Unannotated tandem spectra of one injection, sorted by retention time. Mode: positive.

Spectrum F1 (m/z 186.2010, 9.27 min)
50-100%: m/z 186.2005
15-50%: m/z 74.0618
0-15%: m/z 156.1506 162.9682

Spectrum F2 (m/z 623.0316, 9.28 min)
50-100%: m/z 540.0042 623.0319
15-50%: m/z 393.9617 455.9839 475.9889 477.9842 558.0157
0-15%: m/z 226.9331 289.9308 331.9417 351.9504 413.9690 415.9647 541.0054

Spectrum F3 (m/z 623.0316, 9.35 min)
50-100%: m/z 540.0038 623.0312
15-50%: m/z 393.9630 455.9821 475.9894 477.9854 558.0156
0-15%: m/z 289.9304 331.9440 351.9501 413.9702 415.9659 457.9810 541.0063

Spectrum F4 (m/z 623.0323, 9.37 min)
50-100%: m/z 540.0036 623.0311
15-50%: m/z 393.9637 413.9695 455.9836 475.9897 477.9861 558.0132
0-15%: m/z 289.9306 331.9432 351.9506 415.9662 457.9781 541.0060

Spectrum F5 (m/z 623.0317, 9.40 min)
50-100%: m/z 540.0038 623.0324
15-50%: m/z 393.9635 413.9703 455.9828 475.9898 477.9856 558.0154
0-15%: m/z 289.9306 331.9427 351.9509 415.9664 457.9781 541.0061

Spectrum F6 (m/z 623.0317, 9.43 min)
50-100%: m/z 540.0041 623.0317
15-50%: m/z 393.9633 455.9831 475.9890 477.9851 558.0150
0-15%: m/z 289.9301 331.9416 351.9508 413.9703 415.9649 457.9784 541.0062

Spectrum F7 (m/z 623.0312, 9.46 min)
50-100%: m/z 540.0037 623.0308
15-50%: m/z 393.9627 413.9709 415.9659 455.9819 475.9894 477.9850 558.0151
0-15%: m/z 289.9296 331.9437 351.9506 457.9800 541.0071

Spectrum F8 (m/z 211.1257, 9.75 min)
50-100%: m/z 70.0299 98.0294 138.1015 154.0496 211.1252
15-50%: m/z 86.0632 92.9878 114.0626 134.9984 153.0422 155.1307 183.1285
0-15%: m/z 110.0305 122.9963

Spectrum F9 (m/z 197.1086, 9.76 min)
50-100%: m/z 132.9322 150.9443 154.0501
15-50%: m/z 70.0299 72.9025 98.0286 124.0849 141.1127 142.9289 169.1109 197.1075
0-15%: m/z 70.9222 153.0418 155.9497

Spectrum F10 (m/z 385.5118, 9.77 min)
50-100%: m/z 319.0392
15-50%: m/z 130.9753 148.9883 191.0020 305.0255 320.0435 321.0401 337.0512
0-15%: m/z 164.9606 167.0012 176.9851 197.1077 211.1264 301.0332

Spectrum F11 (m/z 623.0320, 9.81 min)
50-100%: m/z 540.0032 623.0316
15-50%: m/z 393.9632 413.9695 455.9834 475.9894 477.9849 558.0144
0-15%: m/z 289.9303 331.9432 351.9508 415.9661 457.9774 541.0052

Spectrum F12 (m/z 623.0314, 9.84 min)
50-100%: m/z 540.0034 623.0312
15-50%: m/z 393.9634 455.9823 475.9895 477.9850 558.0153
0-15%: m/z 289.9308 331.9435 351.9510 413.9707 415.9659 457.9792 541.0052

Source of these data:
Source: Micrococcus sp.
Acquired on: impact HD
Medium: TSB
Material: culture extract of skin isolate
Extract: SPE HLB, 100% MeOH elution
Setting: human skin isolate
Study: Human Skin Microbiome Isolates
Accession: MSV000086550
